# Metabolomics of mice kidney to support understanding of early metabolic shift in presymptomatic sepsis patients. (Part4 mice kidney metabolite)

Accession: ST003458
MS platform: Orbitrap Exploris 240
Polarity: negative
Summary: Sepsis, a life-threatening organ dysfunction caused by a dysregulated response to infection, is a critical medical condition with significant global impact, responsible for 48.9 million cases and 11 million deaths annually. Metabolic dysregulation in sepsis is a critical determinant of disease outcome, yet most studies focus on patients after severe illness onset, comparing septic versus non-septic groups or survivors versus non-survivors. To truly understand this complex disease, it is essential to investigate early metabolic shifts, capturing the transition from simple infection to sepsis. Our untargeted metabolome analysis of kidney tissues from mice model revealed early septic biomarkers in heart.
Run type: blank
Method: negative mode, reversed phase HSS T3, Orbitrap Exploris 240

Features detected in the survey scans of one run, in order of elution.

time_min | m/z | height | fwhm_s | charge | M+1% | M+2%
12.96 | 525.772 | 3.3e4 | 5 | - | - | -
12.96 | 793.690 | 3.1e4 | 13 | - | - | -
12.96 | 149.004 | 3.0e4 | 7 | - | - | -
12.96 | 778.711 | 2.5e4 | 5 | - | - | -
12.97 | 654.806 | 4.6e4 | 83 | - | - | -
12.97 | 209.919 | 3.6e4 | 5 | - | - | -
12.97 | 544.819 | 3.2e4 | 29 | - | - | -
12.97 | 464.880 | 2.8e4 | 13 | - | - | -
12.97 | 191.843 | 2.6e4 | 13 | - | - | -
12.99 | 223.901 | 1.1e5 | 8 | - | - | -
12.99 | 232.840 | 3.5e4 | 11 | - | - | -
12.99 | 497.813 | 2.7e4 | 13 | - | - | -
13.00 | 357.922 | 4.3e4 | 14 | - | - | -
13.00 | 330.899 | 3.9e4 | 31 | - | - | -
13.00 | 280.869 | 3.5e4 | 7 | - | - | -
13.00 | 535.807 | 3.3e4 | 9 | - | - | -
13.01 | 244.884 | 2.6e4 | 7 | - | - | -
13.02 | 454.135 | 9.0e4 | 7 | - | - | -
13.02 | 464.163 | 7.3e4 | 7 | - | - | -
13.02 | 456.132 | 5.7e4 | 5 | - | - | -
13.02 | 216.883 | 5.2e4 | 47 | - | - | -
13.02 | 451.808 | 4.2e4 | 121 | - | - | -
13.02 | 738.767 | 4.0e4 | 76 | - | - | -
13.02 | 426.829 | 3.8e4 | 26 | - | - | -
13.02 | 187.097 | 3.0e4 | 6 | - | - | -
13.03 | 284.878 | 4.7e4 | 55 | - | - | -
13.03 | 477.141 | 4.3e4 | 3 | - | - | -
13.03 | 297.864 | 3.8e4 | 7 | - | - | -
13.04 | 162.934 | 3.8e4 | 14 | - | - | -
13.04 | 297.925 | 3.4e4 | 8 | - | - | -
13.04 | 173.876 | 2.7e4 | 9 | - | - | -
13.05 | 324.835 | 3.9e4 | 14 | - | - | -
13.05 | 257.919 | 3.5e4 | 9 | - | - | -
13.05 | 325.906 | 3.4e4 | 6 | - | - | -
13.05 | 344.864 | 2.7e4 | 11 | - | - | -
13.06 | 223.901 | 1.2e5 | 7 | - | - | -
13.06 | 353.849 | 5.0e4 | 53 | - | - | -
13.06 | 324.908 | 2.9e4 | 10 | - | - | -
13.07 | 309.857 | 4.4e4 | 32 | - | - | -
13.07 | 191.946 | 3.7e4 | 38 | - | - | -
13.07 | 539.825 | 3.6e4 | 7 | - | - | -
13.07 | 518.831 | 3.4e4 | 15 | - | - | -
13.07 | 321.872 | 3.2e4 | 4 | - | - | -
13.08 | 233.890 | 3.5e4 | 9 | - | - | -
13.08 | 324.846 | 3.0e4 | 5 | - | - | -
13.08 | 134.047 | 2.5e4 | 6 | - | - | -
13.10 | 306.859 | 3.5e4 | 8 | - | - | -
13.10 | 474.781 | 3.3e4 | 7 | - | - | -
13.10 | 204.974 | 3.0e4 | 5 | - | - | -
13.10 | 191.932 | 3.0e4 | 7 | - | - | -
13.11 | 524.775 | 4.7e4 | 42 | - | - | -
13.11 | 126.874 | 4.6e4 | 130 | - | - | -
13.11 | 520.910 | 3.8e4 | 3 | - | - | -
13.11 | 203.074 | 3.1e4 | 8 | - | - | -
13.11 | 75.009 | 3.1e4 | 20 | - | - | -
13.12 | 175.962 | 5.6e4 | 19 | - | - | -
13.12 | 206.855 | 4.2e4 | 12 | - | - | -
13.13 | 557.871 | 5.0e4 | 97 | - | - | -
13.13 | 747.691 | 4.7e4 | 131 | - | - | -
13.13 | 256.867 | 4.0e4 | 91 | - | - | -
13.13 | 519.778 | 3.3e4 | 12 | - | - | -
13.13 | 340.203 | 2.9e4 | 17 | - | - | -
13.14 | 263.866 | 4.2e4 | 47 | - | - | -
13.14 | 262.858 | 3.8e4 | 32 | - | - | -
13.14 | 550.799 | 3.5e4 | 28 | - | - | -
13.14 | 290.890 | 3.4e4 | 10 | - | - | -
13.14 | 482.811 | 3.3e4 | 26 | - | - | -
13.14 | 418.846 | 3.0e4 | 9 | - | - | -
13.14 | 641.777 | 3.0e4 | 9 | - | - | -
13.14 | 251.915 | 2.8e4 | 3 | - | - | -
13.14 | 224.908 | 2.7e4 | 5 | - | - | -
13.15 | 223.901 | 1.0e5 | 4 | - | - | -
13.15 | 173.876 | 3.4e4 | 9 | - | - | -
13.15 | 644.850 | 2.9e4 | 8 | - | - | -
13.16 | 478.777 | 4.5e4 | 88 | - | - | -
13.16 | 115.903 | 4.5e4 | 25 | - | - | -
13.16 | 384.874 | 4.2e4 | 5 | - | - | -
13.16 | 223.951 | 4.1e4 | 22 | - | - | -
13.16 | 130.940 | 3.6e4 | 22 | - | - | -
13.16 | 754.740 | 3.5e4 | 14 | - | - | -
13.16 | 339.807 | 3.4e4 | 7 | - | - | -
13.16 | 407.879 | 3.0e4 | 7 | - | - | -
13.16 | 210.916 | 2.8e4 | 7 | - | - | -
13.16 | 344.864 | 2.7e4 | 15 | - | - | -
13.17 | 216.870 | 4.2e4 | 6 | - | - | -
13.17 | 297.864 | 3.9e4 | 9 | - | - | -
13.17 | 188.888 | 3.0e4 | 14 | - | - | -
13.17 | 99.962 | 2.6e4 | 5 | - | - | -
13.18 | 318.798 | 3.3e4 | 9 | - | - | -
13.18 | 218.952 | 3.2e4 | 13 | - | - | -
13.18 | 187.098 | 2.9e4 | 7 | - | - | -
13.18 | 184.890 | 2.6e4 | 9 | - | - | -
13.19 | 223.901 | 1.2e5 | 15 | - | - | -
13.19 | 260.902 | 4.2e4 | 12 | - | - | -
13.19 | 328.890 | 4.1e4 | 38 | - | - | -
13.19 | 114.949 | 3.9e4 | 7 | - | - | -
13.19 | 197.808 | 3.2e4 | 9 | - | - | -
13.19 | 195.855 | 3.0e4 | 12 | - | - | -
13.19 | 148.939 | 2.6e4 | 7 | - | - | -
13.21 | 204.018 | 3.7e4 | 26 | - | - | -
13.21 | 257.906 | 2.5e4 | 7 | - | - | -
13.22 | 227.796 | 4.6e4 | 16 | - | - | -
13.22 | 464.802 | 3.5e4 | 21 | - | - | -
13.22 | 455.787 | 3.4e4 | 7 | - | - | -
13.22 | 149.004 | 3.3e4 | 12 | - | - | -
13.22 | 199.887 | 3.0e4 | 7 | - | - | -
13.22 | 236.920 | 2.6e4 | 6 | - | - | -
13.23 | 274.960 | 3.3e4 | 26 | - | - | -
13.23 | 525.771 | 2.6e4 | 8 | - | - | -
13.23 | 202.929 | 2.5e4 | 7 | - | - | -
13.24 | 224.909 | 3.7e4 | 11 | - | - | -
13.24 | 610.810 | 3.6e4 | 20 | - | - | -
13.24 | 579.811 | 3.3e4 | 4 | - | - | -
13.24 | 215.934 | 3.3e4 | 10 | - | - | -
13.24 | 261.881 | 3.0e4 | 18 | - | - | -
13.24 | 140.919 | 2.7e4 | 7 | - | - | -
13.25 | 89.941 | 3.8e4 | 17 | - | - | -
13.25 | 327.906 | 3.6e4 | 17 | - | - | -
13.25 | 276.896 | 3.4e4 | 11 | - | - | -
13.25 | 611.717 | 3.2e4 | 10 | - | - | -
13.25 | 181.908 | 3.2e4 | 3 | - | - | -
13.25 | 468.816 | 3.1e4 | 11 | - | - | -
13.25 | 556.720 | 2.7e4 | 8 | - | - | -
13.26 | 588.821 | 3.0e4 | 9 | - | - | -
13.26 | 466.795 | 3.0e4 | 3 | - | - | -
13.26 | 156.895 | 2.9e4 | 14 | - | - | -
13.27 | 522.776 | 3.7e4 | 24 | - | - | -
13.27 | 591.762 | 3.2e4 | 9 | - | - | -
13.27 | 418.845 | 3.0e4 | 3 | - | - | -
13.27 | 84.991 | 2.6e4 | 6 | - | - | -
13.28 | 365.884 | 4.3e4 | 44 | - | - | -
13.28 | 266.896 | 4.0e4 | 6 | - | - | -
13.28 | 319.890 | 3.5e4 | 25 | - | - | -
13.28 | 228.897 | 3.1e4 | 18 | - | - | -
13.28 | 168.836 | 2.6e4 | 7 | - | - | -
13.29 | 175.961 | 4.7e4 | 6 | - | - | -
13.29 | 384.874 | 3.9e4 | 24 | - | - | -
13.29 | 294.880 | 3.8e4 | 35 | - | - | -
13.29 | 318.891 | 3.2e4 | 3 | - | - | -
13.29 | 321.872 | 3.2e4 | 9 | - | - | -
13.29 | 154.974 | 2.8e4 | 9 | - | - | -
13.29 | 172.894 | 2.8e4 | 7 | - | - | -
13.30 | 306.908 | 3.1e4 | 3 | - | - | -
13.30 | 251.915 | 3.0e4 | 5 | - | - | -
13.30 | 516.823 | 2.9e4 | 6 | - | - | -
13.30 | 355.849 | 2.8e4 | 11 | - | - | -
13.30 | 221.842 | 2.5e4 | 18 | - | - | -
13.31 | 369.877 | 3.1e4 | 9 | - | - | -
13.31 | 660.709 | 2.6e4 | 3 | - | - | -
13.33 | 538.801 | 3.2e4 | 13 | - | - | -
13.33 | 236.879 | 3.1e4 | 9 | - | - | -
13.34 | 462.878 | 6.0e4 | 9 | - | - | -
13.35 | 114.949 | 4.0e4 | 5 | - | - | -
13.35 | 251.852 | 3.2e4 | 9 | - | - | -
13.36 | 231.871 | 3.8e4 | 20 | - | - | -
13.36 | 210.867 | 3.6e4 | 13 | - | - | -
13.37 | 398.887 | 3.8e4 | 67 | - | - | -
13.37 | 101.981 | 3.1e4 | 6 | - | - | -
13.37 | 290.890 | 2.8e4 | 9 | - | - | -
13.38 | 160.893 | 3.9e4 | 34 | - | - | -
13.38 | 297.925 | 3.3e4 | 26 | - | - | -
13.38 | 624.707 | 2.7e4 | 5 | - | - | -
13.39 | 426.828 | 4.3e4 | 28 | - | - | -
13.39 | 339.807 | 4.0e4 | 20 | - | - | -
13.39 | 191.932 | 4.0e4 | 14 | - | - | -
13.39 | 206.979 | 2.8e4 | 18 | - | - | -
13.40 | 251.938 | 3.6e4 | 15 | - | - | -
13.40 | 149.004 | 3.5e4 | 16 | - | - | -
13.41 | 294.880 | 3.6e4 | 8 | - | - | -
13.41 | 519.778 | 3.5e4 | 13 | - | - | -
13.41 | 115.957 | 3.2e4 | 3 | - | - | -
13.41 | 218.868 | 3.1e4 | 11 | - | - | -
13.41 | 464.163 | 3.0e4 | 12 | - | - | -
13.41 | 261.881 | 2.6e4 | 8 | - | - | -
13.42 | 146.884 | 5.1e4 | 69 | - | - | -
13.42 | 278.889 | 4.1e4 | 37 | - | - | -
13.42 | 260.902 | 3.6e4 | 5 | - | - | -
13.42 | 463.890 | 3.5e4 | 32 | - | - | -
13.42 | 100.953 | 3.5e4 | 11 | - | - | -
13.42 | 202.929 | 2.9e4 | 12 | - | - | -
13.42 | 168.836 | 2.5e4 | 3 | - | - | -
13.44 | 553.876 | 3.4e4 | 4 | - | - | -
13.44 | 343.893 | 3.2e4 | 6 | - | - | -
13.44 | 489.826 | 3.1e4 | 7 | - | - | -
13.44 | 606.788 | 3.0e4 | 7 | - | - | -
13.44 | 238.858 | 2.9e4 | 11 | - | - | -
13.45 | 223.901 | 1.0e5 | 5 | - | - | -
13.45 | 349.867 | 5.1e4 | 49 | - | - | -
13.45 | 223.951 | 4.6e4 | 95 | - | - | -
13.45 | 527.807 | 3.7e4 | 7 | - | - | -
13.45 | 342.824 | 3.3e4 | 6 | - | - | -
13.45 | 306.859 | 3.1e4 | 7 | - | - | -
13.45 | 204.974 | 3.1e4 | 9 | - | - | -
13.45 | 84.991 | 3.0e4 | 7 | - | - | -
13.45 | 176.949 | 3.0e4 | 3 | - | - | -
13.45 | 404.954 | 2.7e4 | 8 | - | - | -
13.45 | 464.803 | 2.6e4 | 5 | - | - | -
13.46 | 99.962 | 3.9e4 | 13 | - | - | -
13.46 | 495.791 | 3.8e4 | 4 | - | - | -
13.46 | 500.784 | 3.6e4 | 15 | - | - | -
13.46 | 325.907 | 3.4e4 | 23 | - | - | -
13.46 | 251.915 | 2.8e4 | 10 | - | - | -
13.46 | 433.872 | 2.6e4 | 7 | - | - | -
13.47 | 203.074 | 4.3e4 | 48 | - | - | -
13.47 | 308.863 | 3.4e4 | 4 | - | - | -
13.47 | 340.203 | 3.2e4 | 11 | - | - | -
13.47 | 289.895 | 3.2e4 | 9 | - | - | -
13.47 | 236.879 | 3.1e4 | 6 | - | - | -
13.47 | 468.817 | 3.1e4 | 12 | - | - | -
13.48 | 451.808 | 4.1e4 | 25 | - | - | -
13.48 | 619.766 | 4.0e4 | 18 | - | - | -
13.48 | 309.857 | 3.9e4 | 26 | - | - | -
13.48 | 644.851 | 3.4e4 | 17 | - | - | -
13.48 | 159.947 | 3.3e4 | 6 | - | - | -
13.48 | 128.871 | 2.9e4 | 10 | - | - | -
13.49 | 178.904 | 3.4e4 | 9 | - | - | -
13.49 | 594.838 | 2.9e4 | 11 | - | - | -
13.50 | 330.899 | 3.8e4 | 10 | - | - | -
13.50 | 236.920 | 2.5e4 | 16 | - | - | -
13.51 | 227.796 | 3.7e4 | 15 | - | - | -
13.51 | 130.984 | 3.6e4 | 26 | - | - | -
13.51 | 597.790 | 3.5e4 | 35 | - | - | -
13.51 | 115.903 | 3.1e4 | 10 | - | - | -
13.51 | 158.901 | 2.8e4 | 11 | - | - | -
13.52 | 120.908 | 5.3e4 | 91 | - | - | -
13.52 | 229.862 | 3.3e4 | 7 | - | - | -
13.52 | 280.899 | 3.1e4 | 5 | - | - | -
13.52 | 114.949 | 3.0e4 | 15 | - | - | -
13.52 | 374.132 | 2.9e4 | 11 | - | - | -
13.54 | 223.901 | 1.0e5 | 8 | - | - | -
13.54 | 778.711 | 3.1e4 | 8 | - | - | -
13.54 | 210.867 | 3.0e4 | 9 | - | - | -
13.54 | 417.849 | 3.0e4 | 13 | - | - | -
13.54 | 455.786 | 2.7e4 | 9 | - | - | -
13.55 | 218.952 | 3.3e4 | 29 | - | - | -
13.55 | 369.877 | 3.1e4 | 5 | - | - | -
13.55 | 246.908 | 2.5e4 | 6 | - | - | -
13.56 | 131.944 | 4.3e4 | 25 | - | - | -
13.56 | 228.897 | 3.8e4 | 8 | - | - | -
13.56 | 187.098 | 3.3e4 | 3 | - | - | -
13.56 | 520.910 | 2.8e4 | 18 | - | - | -
13.56 | 186.934 | 2.5e4 | 5 | - | - | -
13.56 | 206.855 | 2.5e4 | 6 | - | - | -
13.57 | 157.863 | 3.6e4 | 59 | - | - | -
13.57 | 544.819 | 3.4e4 | 38 | - | - | -
13.57 | 136.906 | 3.2e4 | 23 | - | - | -
13.57 | 218.868 | 3.1e4 | 15 | - | - | -
13.57 | 250.884 | 3.0e4 | 10 | - | - | -
13.57 | 280.869 | 2.8e4 | 18 | - | - | -
13.57 | 679.704 | 2.7e4 | 12 | - | - | -
13.58 | 147.935 | 3.7e4 | 11 | - | - | -
13.58 | 244.884 | 3.6e4 | 12 | - | - | -
13.58 | 407.879 | 2.8e4 | 5 | - | - | -
13.59 | 130.940 | 3.6e4 | 25 | - | - | -
13.59 | 611.717 | 2.8e4 | 11 | - | - | -
13.59 | 199.887 | 2.6e4 | 8 | - | - | -
13.60 | 270.971 | 4.3e4 | 63 | - | - | -
13.60 | 164.836 | 4.2e4 | 73 | - | - | -
13.60 | 216.870 | 3.9e4 | 38 | - | - | -
13.61 | 189.858 | 4.9e4 | 80 | - | - | -
13.61 | 672.780 | 4.1e4 | 44 | - | - | -
13.61 | 327.831 | 3.5e4 | 14 | - | - | -
13.61 | 188.888 | 3.2e4 | 28 | - | - | -
13.62 | 116.907 | 2.7e4 | 10 | - | - | -
13.62 | 444.879 | 2.6e4 | 4 | - | - | -
13.63 | 251.938 | 3.6e4 | 13 | - | - | -
13.63 | 340.203 | 3.4e4 | 14 | - | - | -
13.63 | 266.896 | 3.2e4 | 5 | - | - | -
13.63 | 224.909 | 3.1e4 | 13 | - | - | -
13.63 | 579.813 | 3.0e4 | 8 | - | - | -
13.66 | 604.793 | 4.3e4 | 14 | - | - | -
13.66 | 302.874 | 4.2e4 | 13 | - | - | -
13.66 | 274.960 | 3.1e4 | 18 | - | - | -
13.67 | 219.951 | 1.3e5 | 35 | - | - | -
13.67 | 223.901 | 1.1e5 | 8 | - | - | -
13.67 | 175.962 | 9.6e4 | 7 | - | - | -
13.67 | 550.799 | 4.5e4 | 12 | - | - | -
13.67 | 372.901 | 4.3e4 | 60 | - | - | -
13.67 | 418.846 | 4.3e4 | 19 | - | - | -
13.67 | 527.808 | 4.1e4 | 14 | - | - | -
13.67 | 256.867 | 3.6e4 | 30 | - | - | -
13.67 | 367.877 | 3.6e4 | 10 | - | - | -
13.67 | 89.941 | 3.4e4 | 28 | - | - | -
13.67 | 342.825 | 3.1e4 | 11 | - | - | -
13.67 | 454.135 | 2.9e4 | 10 | - | - | -
13.67 | 517.779 | 2.6e4 | 7 | - | - | -
13.67 | 171.932 | 2.5e4 | 6 | - | - | -
13.68 | 195.811 | 4.4e4 | 4 | - | - | -
13.68 | 425.170 | 3.9e4 | 26 | - | - | -
13.68 | 641.777 | 3.6e4 | 16 | - | - | -
13.68 | 115.957 | 3.5e4 | 13 | - | - | -
13.68 | 135.895 | 3.5e4 | 55 | - | - | -
13.68 | 482.811 | 3.1e4 | 16 | - | - | -
13.68 | 413.194 | 2.8e4 | 5 | - | - | -
13.68 | 256.921 | 2.6e4 | 8 | - | - | -
13.68 | 728.810 | 2.5e4 | 4 | - | - | -
13.69 | 297.864 | 3.5e4 | 15 | - | - | -
13.69 | 306.908 | 3.0e4 | 15 | - | - | -
13.69 | 669.749 | 3.0e4 | 31 | - | - | -
13.69 | 355.158 | 2.6e4 | 5 | - | - | -
13.69 | 236.920 | 2.5e4 | 3 | - | - | -
13.70 | 214.879 | 3.1e4 | 5 | - | - | -
13.70 | 195.855 | 2.5e4 | 15 | - | - | -
13.71 | 594.837 | 4.1e4 | 20 | - | - | -
13.71 | 624.755 | 3.9e4 | 59 | - | - | -
13.72 | 478.777 | 4.3e4 | 48 | - | - | -
13.72 | 556.719 | 3.5e4 | 9 | - | - | -
13.72 | 404.954 | 3.2e4 | 8 | - | - | -
13.72 | 324.835 | 3.1e4 | 7 | - | - | -
13.72 | 464.803 | 2.9e4 | 6 | - | - | -
13.72 | 84.991 | 2.8e4 | 12 | - | - | -
13.72 | 187.873 | 2.6e4 | 5 | - | - | -
13.73 | 519.778 | 4.0e4 | 7 | - | - | -
13.73 | 414.851 | 3.7e4 | 21 | - | - | -
13.73 | 308.864 | 3.6e4 | 15 | - | - | -
13.73 | 261.881 | 3.2e4 | 31 | - | - | -
13.73 | 231.871 | 3.1e4 | 9 | - | - | -
13.73 | 199.894 | 3.0e4 | 13 | - | - | -
13.73 | 204.974 | 2.9e4 | 15 | - | - | -
13.74 | 353.849 | 4.7e4 | 27 | - | - | -
13.74 | 220.945 | 3.7e4 | 8 | - | - | -
13.74 | 233.890 | 3.5e4 | 3 | - | - | -
13.74 | 611.717 | 3.2e4 | 11 | - | - | -
13.76 | 159.887 | 2.9e4 | 8 | - | - | -
13.76 | 206.855 | 2.8e4 | 5 | - | - | -
13.77 | 305.870 | 3.9e4 | 57 | - | - | -
13.77 | 754.738 | 3.1e4 | 7 | - | - | -
13.77 | 276.896 | 3.0e4 | 5 | - | - | -
13.77 | 321.872 | 3.0e4 | 11 | - | - | -
13.78 | 462.878 | 7.2e4 | 16 | - | - | -
13.78 | 190.888 | 4.1e4 | 35 | - | - | -
13.78 | 191.946 | 3.8e4 | 31 | - | - | -
13.78 | 160.893 | 3.2e4 | 14 | - | - | -
13.78 | 526.810 | 2.6e4 | 5 | - | - | -
13.78 | 248.922 | 2.5e4 | 7 | - | - | -
13.79 | 173.876 | 3.1e4 | 13 | - | - | -
13.79 | 148.939 | 2.8e4 | 9 | - | - | -
13.79 | 500.784 | 2.7e4 | 4 | - | - | -
13.80 | 297.925 | 3.3e4 | 9 | - | - | -
13.80 | 678.795 | 3.2e4 | 5 | - | - | -
13.80 | 744.783 | 3.1e4 | 7 | - | - | -
13.80 | 330.899 | 2.8e4 | 9 | - | - | -
13.81 | 455.786 | 3.5e4 | 9 | - | - | -
13.81 | 147.935 | 3.3e4 | 10 | - | - | -
13.82 | 672.780 | 3.6e4 | 24 | - | - | -
13.82 | 319.890 | 3.6e4 | 32 | - | - | -
13.82 | 186.934 | 3.5e4 | 7 | - | - | -
13.82 | 294.880 | 3.5e4 | 26 | - | - | -
13.82 | 102.957 | 3.3e4 | 9 | - | - | -
13.82 | 597.790 | 3.2e4 | 5 | - | - | -
13.83 | 223.902 | 1.3e5 | 16 | - | - | -
13.83 | 657.749 | 4.8e4 | 78 | - | - | -
13.83 | 263.866 | 4.7e4 | 76 | - | - | -
13.83 | 154.974 | 4.5e4 | 8 | - | - | -
13.83 | 233.890 | 3.4e4 | 17 | - | - | -
13.83 | 195.811 | 3.2e4 | 5 | - | - | -
13.83 | 328.890 | 3.0e4 | 6 | - | - | -
13.83 | 522.777 | 2.9e4 | 11 | - | - | -
13.83 | 236.879 | 2.5e4 | 5 | - | - | -
13.84 | 191.932 | 4.1e4 | 18 | - | - | -
13.84 | 417.849 | 3.5e4 | 21 | - | - | -
13.84 | 463.890 | 3.1e4 | 14 | - | - | -
13.85 | 518.831 | 3.6e4 | 17 | - | - | -
13.85 | 251.915 | 2.8e4 | 14 | - | - | -
13.85 | 464.803 | 2.7e4 | 5 | - | - | -
13.86 | 489.826 | 4.6e4 | 13 | - | - | -
13.86 | 357.922 | 4.1e4 | 49 | - | - | -
13.86 | 290.890 | 4.0e4 | 20 | - | - | -
13.86 | 266.919 | 3.3e4 | 6 | - | - | -
13.86 | 302.874 | 3.2e4 | 18 | - | - | -
13.86 | 186.114 | 3.1e4 | 5 | - | - | -
13.86 | 468.816 | 2.9e4 | 6 | - | - | -
13.86 | 208.922 | 2.6e4 | 7 | - | - | -
13.88 | 355.850 | 3.5e4 | 9 | - | - | -
13.88 | 187.889 | 3.4e4 | 23 | - | - | -
13.88 | 464.164 | 3.3e4 | 10 | - | - | -
13.89 | 289.895 | 3.5e4 | 20 | - | - | -
13.89 | 117.000 | 3.3e4 | 10 | - | - | -
13.89 | 384.874 | 3.1e4 | 14 | - | - | -
13.90 | 274.960 | 3.4e4 | 13 | - | - | -
13.90 | 793.690 | 3.1e4 | 9 | - | - | -
13.90 | 195.854 | 2.9e4 | 6 | - | - | -
13.90 | 147.939 | 2.6e4 | 7 | - | - | -
13.90 | 790.693 | 2.5e4 | 6 | - | - | -
13.91 | 738.767 | 4.1e4 | 15 | - | - | -
13.91 | 193.839 | 3.9e4 | 59 | - | - | -
13.91 | 579.808 | 3.3e4 | 5 | - | - | -
13.91 | 155.897 | 2.7e4 | 8 | - | - | -
13.92 | 474.780 | 3.8e4 | 27 | - | - | -
13.92 | 565.837 | 3.5e4 | 3 | - | - | -
13.92 | 181.907 | 3.2e4 | 9 | - | - | -
13.93 | 349.903 | 4.0e4 | 52 | - | - | -
13.93 | 159.887 | 2.8e4 | 5 | - | - | -
13.94 | 216.883 | 3.8e4 | 33 | - | - | -
13.94 | 224.909 | 3.8e4 | 26 | - | - | -
13.94 | 235.918 | 3.5e4 | 4 | - | - | -
13.94 | 321.872 | 3.3e4 | 9 | - | - | -
13.94 | 166.994 | 2.9e4 | 14 | - | - | -
13.95 | 278.890 | 4.6e4 | 28 | - | - | -
13.95 | 251.938 | 4.5e4 | 24 | - | - | -
